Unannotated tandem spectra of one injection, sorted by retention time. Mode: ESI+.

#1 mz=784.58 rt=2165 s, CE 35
640.42,77 601.48,405 586.16,143 558.71,266 553.20,327 522.45,893 520.41,489 504.28,999 502.31,816 453.26,139 447.91,70 289.25,77

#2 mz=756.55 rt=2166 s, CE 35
738.35,140 737.26,66 715.33,96 712.08,44 657.02,41 615.29,430 609.01,162 600.81,105 564.16,24 530.28,52 518.19,66 502.36,48 500.85,50 500.24,999 496.29,960 479.67,113 478.27,257 477.42,24

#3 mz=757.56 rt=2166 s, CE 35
740.37,235 739.38,129 616.15,144 599.25,96 592.08,185 586.36,175 573.52,174 518.06,357 501.47,336 500.29,999 497.37,369 496.26,994 491.77,221 479.79,176 479.13,383 478.31,723 475.26,106 474.27,90

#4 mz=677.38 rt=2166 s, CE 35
659.54,230 645.19,213 632.94,265 585.08,217 578.24,546 575.13,517 557.06,999 515.13,495 511.86,518 475.41,649 329.19,240 307.77,405 206.08,170

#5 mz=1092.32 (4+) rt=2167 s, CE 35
1713.36,232 1695.54,999 1624.28,405 1362.92,319 1221.05,276 1193.88,733 1191.95,861 1075.21,764 1074.50,327 1063.78,296 1022.06,264 979.30,391 963.73,443 957.83,405 812.73,550 795.15,340 642.15,194 496.39,206

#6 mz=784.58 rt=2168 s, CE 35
767.08,318 609.21,112 601.41,304 599.31,207 522.38,999 520.44,132 504.52,214 502.29,506 445.38,233

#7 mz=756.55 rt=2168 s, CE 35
738.67,114 726.56,350 697.25,81 614.26,69 599.56,148 594.50,247 573.44,331 571.80,95 519.61,125 514.33,110 500.32,760 496.90,155 496.13,999 478.39,183 477.15,151 329.14,134 314.12,114 283.92,69

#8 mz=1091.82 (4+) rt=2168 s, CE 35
1831.36,999 1449.73,76 1411.47,648 1221.01,287 1192.07,523 1060.04,268 1058.96,993 989.42,208 980.80,148 956.26,138 939.47,369 840.47,196 814.15,98 703.00,41 578.52,123 425.59,95

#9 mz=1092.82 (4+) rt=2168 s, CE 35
1788.65,391 1714.93,264 1714.29,244 1598.55,165 1494.52,278 1393.52,147 1381.80,227 1363.20,848 1336.89,339 1314.31,305 1215.51,259 1143.37,359 1141.51,186 1065.15,229 1059.10,999 1054.86,480 1022.83,358 1018.51,142

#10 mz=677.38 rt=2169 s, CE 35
659.72,999 645.10,377 635.19,170 627.21,197 621.02,357 504.95,297 488.69,192 465.30,435 393.50,257 288.41,63

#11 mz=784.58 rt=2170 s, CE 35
643.79,245 610.93,47 601.66,93 589.12,81 572.62,81 558.68,307 522.37,589 520.48,304 504.31,999 502.27,490 499.34,49 488.15,50 453.45,60 446.38,42 387.48,36 332.97,54 313.21,66 267.21,50

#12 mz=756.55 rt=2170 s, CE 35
738.70,222 736.09,116 728.60,216 727.57,87 698.33,129 631.09,51 628.24,72 609.14,48 590.83,155 573.63,226 500.35,999 496.24,584 491.30,123 478.34,598 476.45,55 317.36,104 310.26,154 299.40,189

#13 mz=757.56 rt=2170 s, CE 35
739.54,52 658.82,33 627.32,33 626.39,68 574.85,200 573.21,105 518.39,53 502.37,52 501.45,293 500.33,645 497.33,299 496.29,999 479.45,149 478.55,611 476.11,86 471.52,64

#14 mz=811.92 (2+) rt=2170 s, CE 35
1223.54,59 1222.55,43 1167.51,43 1166.57,204 1165.47,182 1164.49,54 1067.45,69 794.03,144 788.95,241 737.46,999 736.67,333 728.47,93 723.34,129 722.62,63 681.42,79 680.56,725 667.03,195 665.97,104

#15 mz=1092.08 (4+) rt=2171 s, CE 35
1024.87,326 1007.12,318 868.35,345 838.02,372 819.81,999 785.26,148 715.67,124

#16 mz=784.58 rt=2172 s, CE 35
765.85,65 748.88,166 643.52,26 599.52,102 553.39,180 548.02,537 532.64,90 522.42,394 520.41,801 504.34,334 502.42,999 471.18,161 453.21,100 438.10,29 353.51,112 351.28,56 275.48,32

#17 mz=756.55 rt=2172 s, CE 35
738.74,92 736.04,123 709.94,69 671.63,237 599.39,207 573.48,644 571.71,205 548.56,39 518.12,73 503.16,196 500.23,594 496.35,354 491.61,77 478.41,999 477.35,162 283.51,158

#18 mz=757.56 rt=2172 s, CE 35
739.06,47 599.52,119 574.28,81 558.92,574 519.54,101 518.44,65 503.28,49 501.78,51 501.16,725 500.28,927 497.46,398 496.38,999 492.18,62 479.58,444 478.35,691 441.31,125 430.71,197 423.26,184

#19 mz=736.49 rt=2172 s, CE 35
595.35,999

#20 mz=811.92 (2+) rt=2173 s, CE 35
1223.65,58 1166.55,161 1165.45,116 1164.56,60 1067.48,88 1066.53,59 802.70,54 794.52,109 793.72,60 788.96,339 737.46,999 736.75,432 723.28,135 722.63,59 681.45,147 680.54,574 666.86,146 665.94,58

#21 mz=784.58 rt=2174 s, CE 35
767.44,42 749.31,101 612.26,108 601.18,494 590.73,186 586.29,25 553.63,302 522.62,217 521.95,692 520.54,102 504.35,747 502.31,999 454.43,82 387.42,147 317.38,263 300.68,25

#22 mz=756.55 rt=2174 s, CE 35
740.77,189 738.96,39 737.43,375 725.04,75 724.31,170 616.54,89 599.50,156 589.22,397 573.15,52 548.54,252 533.22,138 518.39,240 500.33,999 496.30,428 478.48,315 476.49,157 410.94,158 319.08,143

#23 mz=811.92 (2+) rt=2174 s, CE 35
1223.57,82 1166.56,193 1165.63,127 1067.48,62 1066.50,70 794.52,124 793.73,55 789.48,64 788.71,200 738.40,55 737.44,999 736.76,483 728.73,60 723.09,178 680.89,515 680.18,224 666.98,127 666.24,66

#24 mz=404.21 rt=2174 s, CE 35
387.17,999 386.40,143 369.22,30 305.33,42 303.23,29 281.06,24

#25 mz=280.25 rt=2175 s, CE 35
264.96,27 249.17,999 248.49,144 243.98,80 220.16,54 118.26,290

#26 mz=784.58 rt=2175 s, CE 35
767.07,178 766.29,172 600.76,48 599.36,82 590.62,142 522.39,653 520.30,153 504.41,999 502.22,795 501.25,219 454.54,177 448.13,163 445.04,82 398.24,618 397.32,113

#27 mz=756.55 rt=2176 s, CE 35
713.29,50 693.81,198 609.28,68 604.57,64 599.71,51 598.81,111 573.50,67 552.11,203 530.33,59 518.58,193 503.45,68 500.43,999 496.32,795 495.69,71 478.14,549 366.94,50 344.15,61 305.19,105

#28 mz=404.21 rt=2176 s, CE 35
387.15,999 386.49,157 368.48,25 305.40,59 303.14,48

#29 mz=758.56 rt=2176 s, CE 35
731.20,215 715.35,578 711.76,237 697.88,128 637.39,391 617.31,999 586.46,119 585.56,146 578.38,429 574.11,129 573.47,793 520.26,245 502.37,353 497.17,188 496.42,153 453.25,172 449.24,110 281.14,98

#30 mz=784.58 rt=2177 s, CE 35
772.40,487 704.24,75 601.38,222 600.05,59 599.30,126 590.95,232 553.58,399 522.31,64 520.30,204 504.36,399 502.26,999 454.36,184 387.41,90 381.78,29

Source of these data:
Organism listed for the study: Spinacia oleracea
MS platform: LTQ-FT (Thermo Fisher Scientific)
Sample: tissue: leaf; organism: Spinacia oleracea; cultivar: Wasesaradaakari
Title: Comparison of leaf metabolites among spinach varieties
